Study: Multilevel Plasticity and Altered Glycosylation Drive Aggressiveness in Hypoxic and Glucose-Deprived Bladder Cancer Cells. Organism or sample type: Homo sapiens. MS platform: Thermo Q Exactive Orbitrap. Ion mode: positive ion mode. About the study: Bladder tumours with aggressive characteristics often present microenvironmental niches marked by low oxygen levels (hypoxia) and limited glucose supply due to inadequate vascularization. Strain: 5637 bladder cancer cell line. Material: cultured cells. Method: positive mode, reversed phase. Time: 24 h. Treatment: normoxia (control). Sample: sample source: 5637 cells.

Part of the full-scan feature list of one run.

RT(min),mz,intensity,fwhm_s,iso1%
3.25,91.0281,3.7e5,119,-
3.25,163.1328,3.1e5,11,-
3.25,167.1544,1.7e5,6,-
3.25,185.1166,1.3e5,22,-
3.25,142.9939,1.2e5,155,-
3.25,156.9907,1.0e5,79,-
3.25,107.0707,9.9e4,15,-
3.25,84.0120,9.6e4,360,-
3.25,143.0453,8.9e4,24,-
3.27,246.9462,3.1e5,202,-
3.27,331.2047,1.6e5,5,-
3.27,99.5128,1.0e5,74,-
3.27,186.2218,8.1e4,5,-
3.27,105.4925,7.5e4,34,-
3.30,143.0349,7.5e4,7,-
3.32,255.9386,2.0e5,204,-
3.32,113.9972,1.9e5,16,-
3.32,113.9599,1.6e5,46,-
3.32,155.0429,1.3e5,15,-
3.32,113.9606,1.3e5,15,-
3.32,154.9849,1.0e5,14,-
3.32,209.1175,7.2e4,11,-
3.32,257.1357,6.9e4,6,-
3.32,199.1805,5.4e4,11,-
3.34,142.9763,3.0e5,232,-
3.34,218.9515,1.0e5,170,-
3.34,183.1380,9.1e4,49,-
3.34,170.1539,8.7e4,19,-
3.34,148.4746,8.2e4,45,-
3.34,83.0153,7.7e4,84,-
3.36,268.0630,9.0e4,5,-
3.36,131.0858,7.8e4,42,-
3.38,309.2267,1.5e5,9,-
3.38,225.1484,8.4e4,7,-
3.38,289.9268,7.1e4,35,-
3.38,133.9268,7.1e4,14,-
3.38,109.0765,6.2e4,11,-
3.40,241.0682,1.5e5,34,-
3.40,177.1466,1.5e5,153,-
3.40,123.0918,5.5e4,11,-
3.42,259.0164,2.9e5,6,-
3.42,243.0440,1.7e5,10,-
3.42,105.0339,9.5e4,99,-
3.42,202.0170,8.3e4,7,-
3.42,132.0768,7.3e4,16,-
3.42,125.9912,7.2e4,34,-
3.44,217.9901,1.5e5,9,-
3.44,74.5313,1.0e5,61,-
3.44,179.9856,6.2e4,26,-
3.44,178.1589,5.6e4,7,-
3.46,193.1588,7.2e4,24,-
3.46,146.0387,6.7e4,15,-
3.50,90.0090,3.5e5,21,-
3.50,248.0005,1.6e5,7,-
3.50,153.0545,1.2e5,24,-
3.50,183.0776,1.0e5,5,-
3.50,162.0914,8.8e4,6,-
3.50,150.9510,7.2e4,20,-
3.50,215.1642,5.9e4,10,-
3.52,289.0268,3.0e5,7,-
3.52,236.0497,1.5e5,7,-
3.52,273.0544,1.5e5,5,-
3.52,182.9768,7.1e4,41,-
3.52,175.1118,7.0e4,18,-
3.54,198.0043,2.9e5,7,-
3.54,147.0344,1.6e5,217,-
3.54,176.0318,8.5e4,49,-
3.54,225.1094,7.1e4,24,-
3.54,179.1431,7.0e4,13,-
3.54,107.0707,6.4e4,7,-
3.57,169.0859,1.1e5,16,-
3.57,134.0966,8.6e4,15,-
3.59,195.9935,1.8e5,280,-
3.59,83.0152,9.3e4,51,-
3.59,74.0329,7.6e4,10,-
3.59,117.9598,6.7e4,41,-
3.59,225.0293,6.6e4,27,-
3.59,185.1168,6.3e4,19,-
3.61,179.0637,3.3e5,734,-
3.61,181.0859,2.7e5,9,-
3.61,149.0598,1.9e5,9,-
3.61,151.0467,1.2e5,8,-
3.61,233.0783,1.0e5,5,-
3.61,102.0620,6.3e4,14,-
3.63,121.0289,2.2e5,33,-
3.63,159.0328,1.2e5,8,-
3.63,318.8863,1.1e5,197,-
3.65,162.0706,1.9e5,199,-
3.65,109.0765,8.9e4,33,-
3.65,157.9739,8.8e4,15,-
3.65,199.1804,6.3e4,10,-
3.65,134.0602,5.6e4,9,-
3.67,113.9703,1.1e5,26,-
3.67,168.1244,8.4e4,37,-
3.67,178.9459,8.3e4,36,-
3.67,192.1748,7.9e4,9,-
3.69,417.8463,1.4e5,133,-
3.69,154.1227,8.7e4,16,-
3.69,215.1253,7.6e4,13,-
3.69,117.0913,7.5e4,21,-
3.71,113.9666,3.5e5,8,-
3.71,144.0236,2.2e5,246,-
3.71,171.0345,1.5e5,183,-
3.71,113.9697,1.3e5,41,-
3.71,219.1126,6.7e4,19,-
3.71,462.1462,6.4e4,7,-
3.71,149.0296,6.3e4,16,-
3.71,186.9926,5.9e4,11,-
3.73,121.0288,2.0e5,9,-
3.73,124.0760,8.2e4,20,-
3.73,125.9911,7.5e4,15,-
3.75,110.0235,2.1e5,74,-
3.75,181.1699,1.8e5,6,-
3.75,136.0048,1.0e5,14,-
3.75,138.0629,8.5e4,46,-
3.75,113.9513,7.9e4,10,-
3.75,83.0498,7.4e4,59,-
3.75,204.0002,7.0e4,27,-
3.75,140.1150,7.0e4,15,-
3.77,124.1123,1.2e5,6,-
3.77,268.0629,1.1e5,14,-
3.77,178.1590,1.0e5,12,-
3.77,182.9767,7.3e4,12,-
3.80,199.1302,3.3e5,7,-
3.80,177.1486,2.9e5,6,-
3.80,113.9600,1.6e5,25,-
3.80,101.0966,1.3e5,9,-
3.80,180.0270,9.6e4,79,-
3.80,200.0831,8.1e4,37,-
3.80,109.0845,7.8e4,10,-
3.80,150.9510,6.2e4,16,-
3.82,136.0645,2.4e5,34,-
3.82,215.9933,2.2e5,189,-
3.82,99.5128,8.6e4,7,-
3.82,128.5140,8.5e4,32,-
3.82,166.0225,7.2e4,15,-
3.82,445.1202,6.9e4,15,-
3.82,137.0458,6.6e4,21,-
3.82,110.0165,6.3e4,15,-
3.82,165.1274,5.6e4,11,-
3.84,281.9531,1.3e5,157,-
3.84,98.5158,1.2e5,84,-
3.84,164.1071,1.1e5,128,-
3.84,113.9703,1.1e5,10,-
3.84,149.1326,1.1e5,378,-
3.84,159.1168,1.1e5,39,-
3.84,167.1430,9.8e4,279,-
3.84,206.1176,7.2e4,9,-
3.86,181.1587,8.2e4,76,-
3.88,177.1274,1.8e5,370,-
3.88,156.9944,6.3e4,9,-
3.90,143.0454,1.0e5,35,-
3.90,113.9701,8.7e4,10,-
3.90,125.9911,7.0e4,10,-
3.90,162.0995,6.4e4,19,-
3.90,148.1120,5.5e4,11,-
3.92,154.9964,1.7e5,286,-
3.92,127.0469,6.8e4,11,-
3.92,288.9065,6.8e4,8,-
3.92,175.1118,6.8e4,9,-
3.94,200.1646,1.0e5,9,-
3.94,141.1273,7.5e4,10,-
3.96,290.2688,2.5e5,6,-
3.96,92.5229,1.7e5,201,-
3.96,298.9252,9.7e4,122,-
3.96,93.0705,6.6e4,11,-
3.98,216.1958,3.5e5,8,-
3.98,136.0162,2.2e5,57,-
3.98,113.9972,1.7e5,18,-
3.98,155.0429,1.4e5,18,-
3.98,325.9204,1.2e5,204,-
3.98,104.0091,6.5e4,16,-
4.00,285.1671,1.3e5,133,-
4.00,156.1383,9.5e4,57,-
4.00,245.6555,8.6e4,6,-
4.00,136.0050,7.7e4,11,-
4.00,126.9556,7.4e4,12,-
4.00,110.1049,7.0e4,25,-
4.02,218.1387,1.5e5,8,-
4.02,201.1123,1.2e5,6,-
4.02,146.0387,8.6e4,47,-
4.02,392.2875,6.8e4,8,-
4.02,153.0545,6.5e4,9,-
4.04,286.8917,3.8e5,205,-
4.04,130.0434,9.5e4,61,-
4.07,297.9255,1.9e5,169,-
4.07,113.0965,1.6e5,121,-
4.07,335.1057,1.4e5,5,-
4.09,154.9848,1.2e5,19,-
4.09,326.9204,1.2e5,180,-
4.09,219.1127,7.2e4,20,-
4.09,166.0225,6.9e4,8,-
4.11,148.4746,9.1e4,50,-
4.11,126.0055,8.6e4,26,-
4.11,199.1805,8.4e4,41,-
4.11,189.1104,7.8e4,9,-
4.11,157.9738,7.2e4,27,-
4.11,255.0436,6.3e4,5,-
4.13,156.9907,1.3e5,39,-
4.13,74.0329,1.1e5,26,-
4.13,249.1847,9.3e4,15,-
4.13,165.0510,8.2e4,46,-
4.13,318.1181,6.2e4,13,-
4.15,327.9182,2.7e5,255,-
4.15,204.1383,2.6e5,11,-
4.15,82.0658,1.9e5,363,-
4.15,253.0632,1.8e5,10,-
4.15,213.9829,7.6e4,40,-
4.15,222.9608,7.0e4,26,-
4.15,211.1691,6.9e4,9,-
4.15,193.1588,6.8e4,15,-
4.15,169.0859,6.7e4,19,-
4.15,261.8876,6.3e4,20,-
4.17,97.0654,1.5e5,405,-
4.17,220.1822,1.5e5,449,-
4.17,168.0254,1.3e5,407,-
4.17,99.5128,7.3e4,12,-
4.17,445.1200,6.7e4,14,-
4.17,179.1431,6.6e4,13,-
4.17,205.1585,5.9e4,13,-
4.19,204.1020,1.4e5,87,-
4.19,246.2216,9.0e4,5,-
4.19,99.0445,7.8e4,7,-
4.19,110.0165,7.5e4,17,-
4.21,178.1226,2.0e5,478,-
4.21,136.0172,1.9e5,11,-
4.21,183.0510,8.6e4,102,-
4.21,537.1658,8.4e4,87,-
4.21,117.9598,7.6e4,14,-
4.21,206.1175,7.3e4,10,-
4.21,131.0857,7.0e4,13,-
4.23,133.1013,3.4e5,81,-
4.23,178.0321,1.6e5,447,-
4.23,154.4858,1.1e5,138,-
4.23,149.0295,6.5e4,19,-
4.23,172.9964,5.4e4,9,-
4.25,113.9314,2.0e5,99,-
4.25,221.0168,1.6e5,166,-
4.25,299.9230,1.4e5,236,-
4.25,109.9896,1.3e5,258,-
4.25,285.8937,1.2e5,202,-
4.25,288.9064,8.0e4,14,-
4.25,134.0393,5.6e4,7,-
4.27,183.9855,1.8e5,187,-
4.27,113.9512,9.6e4,6,-
4.27,163.9906,8.6e4,10,-
4.27,163.4909,8.6e4,9,-
4.27,143.0450,8.4e4,16,-
4.27,175.1118,7.8e4,32,-
4.27,295.9684,7.1e4,11,-
4.29,151.1118,3.2e5,283,-
4.29,205.9717,8.7e4,24,-
4.29,191.9774,6.7e4,5,-
4.32,191.1038,1.2e5,25,-
4.32,139.0205,1.1e5,394,-
4.32,90.0919,1.1e5,217,-
4.32,166.9548,8.2e4,21,-
4.32,141.1272,7.6e4,15,-
4.32,215.1253,7.3e4,16,-
4.32,93.0704,6.8e4,18,-
4.32,215.1642,6.7e4,20,-
4.32,218.9842,6.6e4,11,-
4.32,189.1103,6.2e4,6,-
4.33,101.9847,8.7e4,72,-
4.33,97.5342,6.3e4,10,-
4.36,82.0229,3.7e5,316,-
4.36,91.0548,7.8e4,64,-
4.36,125.9811,7.7e4,14,-
4.36,115.9578,6.4e4,15,-
4.38,323.1639,1.9e5,6,-
4.38,182.5990,1.9e5,6,-
4.38,162.0858,1.7e5,5,-
4.38,180.1747,1.7e5,5,-
4.38,154.9832,1.7e5,37,-
4.38,136.0057,1.1e5,12,-
4.38,298.1098,1.0e5,5,-
4.38,610.1829,8.2e4,69,-
4.38,162.0995,7.3e4,17,-
4.38,80.0253,7.1e4,55,-
4.40,339.1364,3.2e5,7,-
4.40,266.1724,2.0e5,6,-
4.40,153.0110,1.3e5,264,-
4.40,181.1587,1.1e5,9,-
4.40,117.0060,8.0e4,17,-
4.40,183.0126,6.6e4,17,-
4.42,143.0332,1.3e5,29,-
4.42,329.9329,1.0e5,145,-
4.42,89.0603,7.1e4,21,-
4.44,268.0629,1.5e5,6,-
4.44,252.0907,9.1e4,5,-
4.44,98.4865,7.7e4,93,-
4.44,131.0857,7.6e4,12,-
4.44,105.0339,7.1e4,15,-
4.44,159.1167,7.1e4,14,-
4.46,113.9680,1.5e5,24,-
4.46,269.9210,1.2e5,279,-
4.46,140.0212,9.0e4,31,-
4.46,114.0846,9.0e4,15,-
4.46,302.9139,8.7e4,69,-
4.46,143.0454,8.1e4,20,-
4.46,167.0003,7.3e4,12,-
4.48,136.0300,3.8e5,21,-
4.48,113.9701,3.2e5,14,-
4.48,113.9566,2.7e5,9,-
4.48,154.9783,2.7e5,19,-
4.48,110.0138,1.6e5,22,-
4.48,182.9706,1.4e5,17,-
4.48,143.0294,1.4e5,15,-
4.48,125.9781,1.3e5,25,-
4.48,98.5071,1.1e5,18,-
4.48,102.0395,1.1e5,12,-
4.48,149.0127,9.7e4,15,-
4.48,102.0069,9.6e4,141,-
4.48,141.9488,8.2e4,12,-
4.48,90.5215,7.8e4,12,-
4.50,143.0490,2.0e5,29,-
4.50,194.9661,1.8e5,196,-
4.50,162.9736,9.8e4,148,-
4.50,137.0001,9.5e4,120,-
4.50,89.5028,9.0e4,15,-
4.50,182.9192,8.6e4,140,-
4.50,125.9486,8.6e4,93,-
4.50,225.1095,7.9e4,9,-
4.52,136.0319,3.5e5,12,-
4.52,155.0027,2.6e5,12,-
4.52,154.9809,2.1e5,11,-
4.52,170.1176,1.7e5,26,-
4.52,102.0284,1.0e5,22,-
4.52,99.5128,9.3e4,11,-
4.52,114.0984,8.8e4,10,-
4.52,89.5121,8.7e4,10,-
4.52,149.0334,8.2e4,7,-
4.52,179.1431,7.5e4,24,-
4.54,195.1380,3.1e5,11,-
4.54,113.9712,3.0e5,7,-
4.54,155.0006,2.7e5,15,-
4.54,165.9829,2.4e5,270,-
4.54,110.0266,1.8e5,15,-
4.54,125.9941,1.4e5,15,-
4.54,182.9988,1.2e5,27,-
4.54,205.9717,1.2e5,9,-
4.54,190.1261,1.2e5,7,-
4.54,213.1486,1.2e5,7,-
4.54,102.0401,1.1e5,14,-
4.54,98.5180,1.1e5,11,-
4.54,288.9063,8.5e4,7,-
4.54,110.0159,8.3e4,7,-
4.54,81.5254,7.9e4,7,-
4.54,90.5312,7.8e4,7,-
4.54,528.4986,7.7e4,11,-
4.54,167.0248,7.2e4,7,-
4.56,90.0090,3.7e5,10,-
4.56,161.0502,2.2e5,152,-
4.56,83.0382,1.9e5,346,-
4.56,192.1748,1.2e5,9,-
4.56,236.1620,9.2e4,9,-
4.56,230.1750,9.1e4,6,-
4.56,83.0152,7.4e4,11,-
4.58,136.0138,3.4e5,11,-
4.58,204.0002,1.0e5,80,-
4.58,109.0110,9.2e4,143,-
4.58,179.9855,7.4e4,31,-
4.58,205.0172,7.0e4,11,-
4.60,169.1223,3.7e5,22,-
4.60,259.8938,3.5e5,204,-
4.60,174.0918,1.6e5,424,-
4.60,203.0914,1.2e5,5,-
4.60,136.0050,9.7e4,7,-
4.60,74.0329,9.1e4,30,-
4.60,98.5387,6.9e4,19,-
4.62,129.9792,3.2e5,352,-
4.62,277.1281,2.7e5,7,-
4.62,113.9579,2.6e5,15,-
4.62,299.1099,1.5e5,5,-
4.62,170.1539,1.0e5,86,-
4.62,213.9829,8.1e4,17,-
4.62,177.0911,7.4e4,27,-
4.65,155.9871,1.8e5,241,-
4.65,115.9644,1.7e5,240,-
4.65,110.0263,1.4e5,11,-
4.65,214.1801,1.4e5,14,-
4.65,156.0106,1.2e5,275,-
4.65,191.9776,9.7e4,10,-
4.65,127.9806,8.7e4,16,-
4.65,126.0055,8.5e4,19,-
4.65,225.0292,7.4e4,25,-
4.67,90.0089,3.6e5,6,-
4.67,136.0162,2.6e5,87,-
4.67,136.0633,2.5e5,15,-
4.67,113.9598,1.7e5,58,-
4.67,128.5140,1.2e5,59,-
4.67,110.0512,1.1e5,238,-
4.67,178.9459,1.0e5,50,-
4.67,149.1172,9.1e4,72,-
4.67,110.0159,8.9e4,18,-
4.67,289.9268,8.4e4,80,-
4.67,167.9820,8.4e4,197,-
4.67,117.9598,8.1e4,19,-
4.67,143.0337,8.1e4,25,-
4.67,125.9815,8.0e4,49,-
